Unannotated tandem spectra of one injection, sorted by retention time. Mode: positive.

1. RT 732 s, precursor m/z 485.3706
(164.161,1), (165.095,1),
(187.078,1), (272.031,1),
(285.965,1), (330.017,1),
(388.193,1), (482.379,1),
(483.350,3), (485.370,100)

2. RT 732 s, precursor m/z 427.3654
(137.098,10), (163.077,8),
(163.113,14), (165.093,100),
(166.096,20), (177.093,14),
(191.109,10), (205.125,17),
(219.142,11), (427.367,11)

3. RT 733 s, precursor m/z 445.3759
(149.098,41), (163.111,13),
(165.093,100), (166.095,12),
(177.094,20), (189.092,11),
(191.110,19), (203.113,19),
(205.127,24), (206.130,15)

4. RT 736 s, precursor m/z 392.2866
(108.046,13), (110.062,12),
(136.042,100), (137.043,16),
(154.053,10), (234.116,6),
(348.297,7), (374.275,20),
(375.275,6), (392.287,60)

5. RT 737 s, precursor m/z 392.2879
(108.047,16), (110.062,7),
(136.042,100), (137.045,8),
(138.057,4), (154.053,9),
(234.119,5), (374.275,16),
(375.278,4), (392.289,53)

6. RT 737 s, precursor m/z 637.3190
(337.030,30), (393.094,49),
(394.096,11), (469.128,12),
(525.192,48), (526.193,15),
(581.256,100), (582.258,40),
(583.261,13), (637.320,44)

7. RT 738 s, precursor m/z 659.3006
(169.081,3), (291.233,3),
(301.215,3), (335.264,6),
(436.279,4), (581.248,3),
(582.244,5), (583.272,4),
(638.306,3), (659.302,100)

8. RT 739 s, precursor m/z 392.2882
(108.046,14), (110.062,10),
(136.042,100), (137.044,8),
(138.055,5), (154.052,9),
(239.239,5), (348.297,4),
(374.276,18), (392.288,52)

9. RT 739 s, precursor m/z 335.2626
(118.972,12), (141.076,12),
(149.033,11), (173.132,11),
(187.154,13), (227.288,10),
(250.980,11), (270.875,11),
(291.094,12), (335.262,100)

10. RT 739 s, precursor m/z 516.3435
(132.047,14), (134.063,30),
(144.058,7), (160.042,100),
(161.045,12), (178.053,60),
(179.060,6), (196.064,15),
(238.074,46), (239.077,9)

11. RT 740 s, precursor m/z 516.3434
(132.046,14), (134.062,29),
(144.060,5), (160.043,100),
(161.045,7), (178.053,50),
(179.059,6), (196.062,17),
(238.074,37), (239.081,8)

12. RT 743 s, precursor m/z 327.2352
(107.085,11), (111.106,11),
(135.115,10), (165.173,14),
(169.164,10), (197.134,10),
(215.908,11), (220.873,13),
(300.106,13), (327.232,100)

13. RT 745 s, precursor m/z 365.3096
(110.064,13), (137.140,7),
(143.088,7), (159.123,12),
(163.110,7), (171.041,7),
(181.062,7), (291.165,9),
(327.239,19), (365.310,100)

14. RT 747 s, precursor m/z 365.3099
(107.091,11), (113.097,11),
(137.051,10), (221.071,10),
(224.062,14), (295.867,10),
(303.271,10), (327.237,18),
(328.235,13), (365.309,100)

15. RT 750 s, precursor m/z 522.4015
(98.985,9), (140.074,15),
(155.013,17), (350.385,100),
(351.387,32), (368.395,28),
(369.405,16), (448.363,18),
(504.376,12), (522.400,16)

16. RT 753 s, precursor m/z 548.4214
(155.014,19), (165.094,43),
(376.402,100), (377.406,48),
(394.414,50), (395.419,13),
(474.378,13), (510.094,13),
(530.406,16), (548.421,44)

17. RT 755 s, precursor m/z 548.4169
(155.015,15), (165.093,17),
(376.401,100), (377.404,24),
(394.411,42), (395.419,16),
(474.368,10), (474.392,16),
(530.404,13), (548.416,28)

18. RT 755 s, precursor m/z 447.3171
(105.076,10), (107.070,15),
(137.098,13), (140.074,14),
(149.096,13), (154.061,10),
(165.090,25), (387.292,13),
(431.089,10), (447.315,100)

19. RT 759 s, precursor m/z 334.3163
(93.074,6), (95.087,6),
(107.085,7), (109.106,7),
(121.102,7), (166.126,11),
(168.141,10), (196.166,9),
(278.253,9), (334.315,100)

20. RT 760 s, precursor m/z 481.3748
(214.948,14), (216.080,14),
(270.966,18), (318.016,15),
(347.005,17), (355.026,18),
(363.183,14), (363.316,14),
(479.300,18), (481.374,100)

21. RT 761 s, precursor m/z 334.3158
(107.086,12), (110.052,11),
(112.072,9), (119.090,9),
(154.125,10), (166.124,9),
(210.187,10), (306.342,13),
(332.303,13), (334.316,100)

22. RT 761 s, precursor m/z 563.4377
(111.085,15), (149.135,15),
(165.167,19), (248.166,15),
(265.258,19), (311.222,20),
(339.258,100), (340.260,27),
(561.420,15), (563.443,49)

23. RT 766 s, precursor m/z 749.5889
(109.097,9), (147.116,7),
(201.168,10), (215.180,7),
(247.183,13), (321.246,7),
(339.270,12), (357.285,100),
(358.289,29), (747.469,7)

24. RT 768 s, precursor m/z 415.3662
(133.978,7), (151.078,100),
(152.083,17), (161.133,8),
(177.120,7), (191.108,25),
(204.070,8), (205.125,9),
(255.218,8), (273.230,17)

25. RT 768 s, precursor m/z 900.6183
(337.258,26), (339.278,24),
(355.266,32), (357.284,23),
(492.318,100), (493.322,31),
(508.317,33), (711.553,17),
(864.588,28), (865.598,19)

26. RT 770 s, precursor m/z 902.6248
(309.266,12), (339.276,15),
(340.273,9), (355.272,12),
(357.289,26), (492.319,100),
(493.325,45), (509.310,8),
(864.593,12), (865.581,11)

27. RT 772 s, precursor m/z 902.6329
(337.260,12), (339.271,26),
(355.266,11), (357.280,18),
(358.289,9), (492.321,100),
(493.326,29), (494.327,17),
(508.319,13), (509.305,9)

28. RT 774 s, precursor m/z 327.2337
(103.077,12), (121.104,18),
(150.071,15), (192.876,25),
(215.895,18), (220.876,16),
(233.908,12), (238.896,15),
(285.234,14), (327.236,100)

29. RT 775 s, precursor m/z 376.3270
(88.951,11), (110.061,48),
(124.986,11), (149.021,11),
(155.057,11), (180.104,11),
(219.996,12), (265.280,11),
(334.833,11), (376.325,100)

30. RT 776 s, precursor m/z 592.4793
(104.109,100), (125.001,15),
(166.069,10), (181.031,10),
(184.076,83), (240.106,8),
(274.953,9), (589.447,8),
(590.465,42), (592.481,52)

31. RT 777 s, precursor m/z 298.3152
(115.967,10), (116.111,10),
(135.120,8), (149.132,9),
(159.131,8), (165.039,8),
(171.090,8), (215.895,12),
(240.073,9), (298.314,100)

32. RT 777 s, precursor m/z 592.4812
(104.109,82), (105.114,17),
(125.003,24), (184.077,74),
(185.080,17), (240.100,11),
(277.214,9), (590.415,10),
(590.463,22), (592.477,100)

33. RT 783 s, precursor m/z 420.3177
(108.051,24), (109.100,12),
(110.062,18), (136.041,100),
(137.045,18), (154.051,13),
(220.097,11), (267.270,11),
(402.302,36), (420.318,82)

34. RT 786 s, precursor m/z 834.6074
(224.240,14), (236.240,100),
(237.245,27), (264.273,68),
(265.273,16), (420.316,14),
(474.477,28), (492.485,79),
(493.489,48), (816.594,22)

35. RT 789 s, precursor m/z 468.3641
(131.017,13), (186.065,23),
(305.282,11), (306.293,11),
(341.318,10), (419.276,15),
(421.291,15), (465.311,11),
(466.451,10), (468.364,100)

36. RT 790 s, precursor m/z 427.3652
(137.096,11), (138.985,7),
(148.018,8), (159.120,7),
(163.075,9), (165.094,100),
(205.123,13), (233.071,8),
(244.855,8), (425.356,9)

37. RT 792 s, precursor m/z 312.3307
(93.074,7), (107.090,7),
(111.080,8), (116.106,10),
(146.058,8), (192.009,7),
(249.881,7), (284.301,12),
(310.318,19), (312.331,100)

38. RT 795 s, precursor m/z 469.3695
(137.032,19), (144.998,16),
(160.077,35), (186.066,27),
(188.088,17), (203.023,16),
(305.282,25), (345.202,22),
(429.183,21), (469.370,100)

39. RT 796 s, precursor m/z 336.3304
(98.059,9), (109.104,9),
(112.075,8), (126.087,8),
(168.135,6), (182.159,6),
(263.243,7), (280.267,13),
(281.267,12), (336.330,100)

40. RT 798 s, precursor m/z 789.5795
(357.283,2), (358.295,2),
(397.276,4), (398.282,3),
(415.290,5), (416.296,3),
(417.313,2), (433.296,2),
(486.367,2), (789.576,100)

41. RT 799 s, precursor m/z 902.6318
(339.271,9), (340.277,5),
(357.287,12), (492.320,100),
(493.321,31), (494.322,5),
(510.335,7), (848.591,8),
(866.607,4), (884.616,6)

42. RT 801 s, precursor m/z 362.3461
(95.091,8), (121.104,9),
(123.115,9), (137.101,9),
(142.122,10), (145.101,10),
(168.139,9), (289.254,12),
(301.134,9), (362.345,100)

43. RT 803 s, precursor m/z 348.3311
(109.098,9), (115.037,9),
(137.097,8), (140.111,11),
(209.126,8), (219.986,8),
(267.134,9), (269.158,8),
(285.204,8), (348.330,100)

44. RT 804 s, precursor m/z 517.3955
(119.084,9), (161.079,9),
(177.098,10), (187.154,10),
(239.156,25), (354.218,9),
(459.724,10), (472.197,9),
(514.427,10), (517.394,100)

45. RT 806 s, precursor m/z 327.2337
(158.161,29), (182.189,20),
(188.912,22), (197.216,20),
(199.223,21), (228.899,20),
(233.906,30), (284.211,20),
(284.297,21), (327.234,100)

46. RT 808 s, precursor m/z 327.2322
(124.091,19), (144.149,19),
(187.069,31), (189.168,21),
(235.081,18), (256.269,24),
(284.300,44), (325.211,23),
(325.284,18), (327.233,100)

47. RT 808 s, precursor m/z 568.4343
(133.104,87), (145.103,83),
(159.118,69), (169.105,70),
(171.119,98), (173.136,100),
(175.149,86), (185.133,66),
(209.133,76), (338.264,99)

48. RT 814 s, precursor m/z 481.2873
(109.099,6), (157.016,8),
(190.898,10), (198.097,7),
(289.145,7), (302.785,7),
(355.900,8), (397.945,7),
(435.195,6), (481.289,100)

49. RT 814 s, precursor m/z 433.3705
(135.079,16), (151.079,100),
(164.085,26), (175.075,16),
(177.096,15), (191.108,56),
(205.123,14), (380.256,14),
(391.222,15), (431.185,70)

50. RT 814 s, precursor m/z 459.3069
(133.939,17), (144.054,18),
(147.115,21), (235.055,63),
(291.118,85), (347.183,100),
(348.188,19), (456.353,17),
(457.324,16), (457.375,18)

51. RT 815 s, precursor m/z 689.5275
(117.090,9), (162.992,8),
(264.275,24), (306.282,14),
(510.495,9), (550.529,13),
(687.489,9), (687.539,11),
(687.577,9), (689.530,100)

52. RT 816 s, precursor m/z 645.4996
(135.043,4), (184.080,4),
(316.206,4), (358.252,4),
(456.083,4), (457.323,4),
(576.164,4), (593.008,4),
(643.453,4), (645.503,100)

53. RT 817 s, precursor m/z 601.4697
(131.087,4), (133.093,4),
(134.097,5), (189.166,3),
(293.106,3), (384.202,3),
(399.289,3), (435.277,4),
(599.424,4), (601.473,100)

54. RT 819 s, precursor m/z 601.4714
(63.897,5), (138.020,6),
(239.163,6), (275.973,6),
(289.141,7), (293.228,6),
(305.224,6), (337.141,6),
(599.451,7), (601.475,100)

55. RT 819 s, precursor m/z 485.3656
(119.092,7), (235.004,7),
(240.996,7), (293.231,7),
(313.028,7), (357.164,8),
(452.070,8), (482.289,9),
(483.344,11), (485.366,100)

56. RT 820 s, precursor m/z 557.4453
(96.097,2), (101.076,3),
(154.014,3), (275.037,2),
(319.139,2), (359.204,2),
(396.986,3), (441.233,3),
(555.406,3), (557.446,100)

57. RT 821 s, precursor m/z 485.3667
(165.161,9), (173.006,9),
(189.171,9), (241.200,8),
(277.250,9), (315.192,11),
(360.094,9), (448.281,8),
(483.383,13), (485.365,100)

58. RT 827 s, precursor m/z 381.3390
(113.933,13), (147.155,13),
(170.154,16), (190.856,13),
(191.178,13), (222.781,14),
(341.234,14), (343.286,13),
(350.181,15), (381.342,100)

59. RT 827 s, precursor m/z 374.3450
(61.969,18), (111.047,12),
(166.967,13), (167.999,11),
(195.137,13), (217.124,14),
(224.952,13), (274.154,17),
(287.150,14), (374.343,100)

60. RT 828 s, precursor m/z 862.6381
(252.270,7), (264.272,100),
(265.275,21), (282.280,13),
(502.508,16), (504.523,5),
(520.514,49), (521.515,17),
(844.625,8), (845.634,7)

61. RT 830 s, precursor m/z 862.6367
(252.271,15), (264.272,100),
(265.275,31), (282.283,16),
(490.505,9), (502.503,12),
(520.516,62), (521.520,22),
(844.627,12), (845.623,7)

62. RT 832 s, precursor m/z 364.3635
(166.162,12), (183.192,23),
(196.191,12), (199.114,11),
(256.141,11), (308.297,14),
(334.053,11), (347.187,12),
(362.341,14), (364.363,100)

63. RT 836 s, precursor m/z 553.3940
(123.126,13), (217.196,13),
(299.346,14), (327.311,13),
(395.240,13), (485.256,13),
(551.267,14), (551.643,21),
(551.730,13), (553.395,100)

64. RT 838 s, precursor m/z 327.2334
(93.098,20), (158.968,14),
(165.131,13), (192.876,12),
(216.880,14), (242.056,13),
(245.887,12), (256.905,14),
(257.169,13), (327.236,100)

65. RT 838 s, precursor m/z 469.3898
(184.890,9), (199.066,10),
(219.950,9), (249.124,9),
(338.156,10), (362.693,10),
(378.214,10), (434.279,16),
(452.281,13), (469.394,100)

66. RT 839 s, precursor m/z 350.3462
(95.092,13), (98.077,11),
(127.115,11), (149.831,11),
(213.164,10), (265.255,10),
(305.294,10), (333.167,10),
(348.246,11), (350.345,100)

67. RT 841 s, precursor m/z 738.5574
(177.105,9), (312.164,8),
(391.908,8), (483.336,8),
(489.328,10), (569.307,8),
(586.682,8), (734.737,8),
(735.538,12), (738.558,100)

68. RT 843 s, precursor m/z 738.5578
(157.108,8), (226.179,6),
(393.255,5), (505.308,6),
(524.336,6), (525.379,5),
(655.169,6), (735.510,7),
(736.533,7), (738.560,100)

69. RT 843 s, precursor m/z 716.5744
(252.269,18), (264.269,100),
(265.274,22), (282.283,15),
(429.297,10), (506.503,9),
(518.499,21), (519.506,11),
(520.517,12), (537.514,13)

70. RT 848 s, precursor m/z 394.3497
(116.976,2), (134.099,16),
(135.103,2), (161.135,1),
(322.259,2), (322.299,2),
(323.267,4), (324.266,2),
(349.244,1), (394.352,100)

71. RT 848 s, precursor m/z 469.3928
(140.045,10), (144.967,11),
(153.058,12), (163.002,11),
(169.025,11), (257.074,11),
(270.268,11), (401.304,21),
(467.298,12), (469.395,100)

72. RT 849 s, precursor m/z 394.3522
(106.067,1), (134.098,23),
(135.101,2), (282.225,1),
(322.257,4), (323.264,5),
(324.270,2), (394.352,100)

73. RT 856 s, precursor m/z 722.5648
(175.035,5), (215.151,4),
(232.955,7), (333.185,4),
(498.299,5), (560.515,6),
(607.867,4), (719.521,5),
(720.506,6), (722.562,100)

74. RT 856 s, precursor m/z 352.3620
(116.053,9), (129.891,12),
(156.145,10), (200.046,9),
(207.090,11), (280.130,10),
(284.300,10), (333.144,15),
(350.337,10), (352.360,100)

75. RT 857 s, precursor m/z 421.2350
(146.980,22), (153.056,100),
(154.053,24), (170.993,21),
(181.050,13), (221.055,21),
(295.226,13), (321.152,32),
(366.256,15), (419.352,18)

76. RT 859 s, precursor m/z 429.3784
(145.110,21), (149.095,23),
(163.114,17), (165.092,100),
(177.092,20), (191.106,16),
(205.122,47), (219.137,18),
(233.155,20), (402.361,16)

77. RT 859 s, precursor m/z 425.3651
(111.040,16), (165.093,17),
(169.049,16), (171.013,16),
(189.040,16), (190.991,17),
(191.018,19), (201.025,17),
(333.176,17), (425.361,100)

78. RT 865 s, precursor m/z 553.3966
(125.075,11), (226.948,11),
(263.199,20), (264.253,11),
(313.183,100), (314.183,37),
(550.649,17), (551.630,14),
(551.673,17), (553.396,46)

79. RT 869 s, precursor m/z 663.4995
(129.061,11), (329.202,11),
(388.339,13), (421.273,36),
(423.283,13), (576.462,26),
(576.469,16), (645.454,13),
(661.507,14), (663.497,100)

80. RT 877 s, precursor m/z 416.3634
(122.068,12), (150.069,12),
(151.075,100), (152.083,18),
(177.091,11), (191.108,27),
(192.110,11), (192.131,7),
(205.124,6), (416.367,26)

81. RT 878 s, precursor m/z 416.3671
(123.080,7), (135.081,7),
(138.067,7), (150.069,18),
(151.077,100), (152.082,25),
(153.081,7), (191.107,29),
(205.123,11), (416.368,30)

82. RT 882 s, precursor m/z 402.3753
(109.106,25), (135.117,19),
(147.119,20), (161.133,21),
(175.149,14), (193.200,13),
(215.182,13), (369.349,30),
(400.352,14), (402.378,100)

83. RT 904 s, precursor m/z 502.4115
(155.054,25), (315.303,14),
(386.379,34), (468.398,11),
(469.420,11), (485.379,48),
(485.468,11), (486.393,19),
(500.361,12), (502.415,100)

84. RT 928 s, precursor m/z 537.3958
(95.093,9), (150.180,9),
(252.268,20), (263.861,11),
(264.267,100), (265.271,32),
(282.278,26), (283.286,15),
(535.321,14), (537.390,55)

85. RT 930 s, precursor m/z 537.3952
(208.198,4), (252.267,20),
(256.261,6), (264.267,100),
(265.272,28), (282.275,21),
(283.283,9), (535.325,7),
(535.497,7), (537.390,6)

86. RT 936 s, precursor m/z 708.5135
(439.203,24), (495.262,100),
(496.273,39), (551.328,55),
(552.331,47), (553.331,21),
(607.393,64), (608.404,33),
(663.453,38), (664.457,23)

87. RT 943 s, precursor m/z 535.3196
(143.082,13), (257.239,13),
(264.275,14), (300.290,12),
(301.181,13), (303.102,16),
(318.787,13), (355.029,13),
(451.224,13), (535.326,100)

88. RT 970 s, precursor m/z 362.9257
(90.979,8), (147.047,8),
(154.051,9), (158.965,100),
(169.988,10), (226.949,67),
(228.970,8), (289.123,10),
(323.199,9), (361.153,10)

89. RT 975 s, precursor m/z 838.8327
(158.964,20), (185.124,8),
(226.949,100), (227.946,8),
(294.937,12), (362.921,25),
(420.826,10), (430.907,18),
(485.847,7), (635.895,9)

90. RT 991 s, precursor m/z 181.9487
(97.969,100), (100.931,31),
(113.964,39), (116.970,18),
(126.972,20), (127.968,16),
(131.955,15), (131.973,17),
(140.949,17), (141.962,22)

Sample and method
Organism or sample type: Homo sapiens
Acquired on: maXis
Study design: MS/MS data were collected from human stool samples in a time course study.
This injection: method: maXis instrument, MS/MS; material: stool
Dataset: Human Stool Study from Human Stool
Accession: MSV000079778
